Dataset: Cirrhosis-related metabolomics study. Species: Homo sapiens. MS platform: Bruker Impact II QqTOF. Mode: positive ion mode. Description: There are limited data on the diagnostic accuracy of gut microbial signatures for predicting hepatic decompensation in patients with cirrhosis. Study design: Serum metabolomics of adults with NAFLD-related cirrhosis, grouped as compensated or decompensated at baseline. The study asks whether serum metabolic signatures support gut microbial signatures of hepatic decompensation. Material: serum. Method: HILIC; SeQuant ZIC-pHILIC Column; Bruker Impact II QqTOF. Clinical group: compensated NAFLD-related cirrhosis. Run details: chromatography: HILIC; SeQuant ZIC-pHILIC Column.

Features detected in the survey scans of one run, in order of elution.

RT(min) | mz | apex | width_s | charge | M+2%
17.60 | 970.354 | 7.0e2 | 33 | - | -
17.60 | 269.204 | 5.8e2 | 24 | - | -
17.60 | 761.359 | 5.6e2 | 15 | - | -
17.60 | 549.002 | 4.7e2 | 36 | - | -
17.66 | 255.986 | 2.2e3 | 51 | - | -
17.66 | 755.012 | 1.9e3 | 45 | - | -
17.66 | 682.025 | 9.9e2 | 45 | - | -
17.66 | 789.007 | 7.5e2 | 39 | - | -
17.66 | 888.685 | 5.5e2 | 15 | - | -
17.66 | 104.868 | 4.5e2 | 12 | - | -
17.71 | 952.009 | 1.9e3 | 42 | 2 | -
17.71 | 104.961 | 9.4e2 | 54 | - | -
17.71 | 838.684 | 8.3e2 | 33 | - | -
17.71 | 915.688 | 8.1e2 | 21 | - | -
17.71 | 128.954 | 4.3e2 | 18 | - | -
17.76 | 916.020 | 6.2e2 | 36 | - | -
17.76 | 872.001 | 5.8e2 | 42 | - | -
17.80 | 104.980 | 1.7e3 | 23 | - | -
17.80 | 584.992 | 1.2e3 | 33 | - | -
17.80 | 755.511 | 6.9e2 | 45 | - | -
17.80 | 733.997 | 4.8e2 | 39 | - | -
17.85 | 164.930 | 5.0e2 | 23 | - | -
17.90 | 796.514 | 7.4e2 | 51 | - | -
17.90 | 919.506 | 7.0e2 | 26 | - | -
17.90 | 904.003 | 5.4e2 | 18 | - | -
17.95 | 687.004 | 2.3e3 | 15 | - | -
17.95 | 638.996 | 2.0e3 | 12 | - | -
17.95 | 769.004 | 1.9e3 | 15 | - | -
17.95 | 646.000 | 1.8e3 | 12 | - | -
17.95 | 556.997 | 5.4e2 | 24 | - | -
18.00 | 851.008 | 1.6e3 | 12 | - | -
18.00 | 810.987 | 1.6e3 | 12 | - | -
18.00 | 672.990 | 9.7e2 | 12 | - | -
18.00 | 687.501 | 7.6e2 | 12 | - | -
18.05 | 940.996 | 2.2e3 | 18 | 1 | -
18.05 | 926.981 | 1.5e3 | 12 | - | -
18.05 | 728.981 | 1.4e3 | 12 | - | -
18.05 | 735.986 | 1.2e3 | 12 | - | -
18.05 | 845.968 | 8.4e2 | 15 | - | -
18.05 | 653.983 | 7.0e2 | 12 | - | -
18.09 | 860.954 | 2.1e3 | 15 | - | -
18.09 | 502.951 | 1.3e3 | 26 | - | -
18.09 | 666.956 | 1.3e3 | 18 | - | -
18.09 | 736.971 | 1.2e3 | 12 | - | -
18.09 | 956.967 | 1.1e3 | 15 | - | -
18.09 | 436.962 | 8.4e2 | 18 | - | -
18.09 | 688.961 | 8.0e2 | 15 | - | -
18.09 | 972.946 | 4.8e2 | 12 | - | -
18.14 | 830.963 | 1.2e3 | 15 | - | -
18.14 | 942.965 | 1.1e3 | 15 | - | -
18.14 | 518.967 | 1.0e3 | 23 | - | -
18.14 | 722.957 | 6.3e2 | 12 | - | -
18.14 | 928.944 | 5.1e2 | 18 | - | -
18.19 | 808.938 | 2.1e3 | 20 | - | -
18.19 | 352.959 | 1.4e3 | 30 | - | -
18.19 | 890.937 | 1.2e3 | 15 | - | -
18.19 | 682.936 | 1.2e3 | 18 | - | -
18.19 | 517.966 | 8.9e2 | 23 | - | -
18.19 | 420.946 | 6.7e2 | 30 | - | -
18.24 | 712.920 | 2.4e3 | 20 | 1 | 45
18.24 | 188.955 | 2.0e3 | 27 | - | -
18.24 | 794.926 | 1.9e3 | 17 | - | -
18.24 | 600.929 | 1.4e3 | 23 | - | -
18.24 | 534.939 | 1.3e3 | 23 | - | -
18.24 | 742.909 | 1.2e3 | 17 | - | -
18.24 | 584.954 | 1.2e3 | 29 | - | -
18.24 | 764.933 | 1.1e3 | 20 | - | -
18.24 | 682.928 | 1.1e3 | 24 | - | -
18.24 | 810.895 | 1.1e3 | 19 | - | -
18.24 | 824.911 | 9.8e2 | 17 | - | -
18.24 | 810.935 | 9.7e2 | 12 | - | -
18.24 | 452.937 | 8.4e2 | 28 | - | -
18.24 | 435.969 | 6.9e2 | 23 | - | -
18.29 | 660.906 | 1.8e3 | 23 | - | -
18.29 | 368.934 | 1.6e3 | 26 | - | -
18.29 | 698.906 | 1.1e3 | 18 | - | -
18.29 | 662.908 | 8.5e2 | 18 | - | -
18.29 | 892.903 | 6.1e2 | 18 | - | -
18.29 | 272.956 | 5.3e2 | 26 | - | -
18.34 | 564.928 | 1.9e3 | 23 | - | -
18.34 | 496.902 | 1.7e3 | 23 | - | -
18.34 | 518.925 | 1.6e3 | 23 | - | -
18.34 | 728.892 | 1.4e3 | 20 | - | -
18.34 | 616.904 | 1.1e3 | 21 | - | -
18.34 | 580.902 | 1.0e3 | 19 | - | -
18.34 | 436.921 | 9.6e2 | 18 | - | -
18.34 | 796.884 | 8.4e2 | 13 | - | -
18.34 | 566.891 | 8.3e2 | 16 | - | -
18.34 | 744.866 | 6.2e2 | 12 | - | -
18.39 | 482.886 | 1.4e3 | 19 | - | -
18.39 | 384.908 | 1.2e3 | 23 | - | -
18.39 | 106.951 | 1.1e3 | 40 | - | -
18.39 | 236.915 | 9.9e2 | 19 | - | -
18.39 | 468.909 | 9.8e2 | 15 | - | -
18.39 | 632.876 | 9.4e2 | 22 | - | -
18.39 | 332.893 | 9.2e2 | 21 | - | -
18.39 | 400.922 | 9.1e2 | 23 | - | -
18.39 | 714.881 | 8.1e2 | 19 | - | -
18.39 | 662.871 | 7.6e2 | 18 | - | -
18.39 | 288.928 | 7.2e2 | 21 | - | -
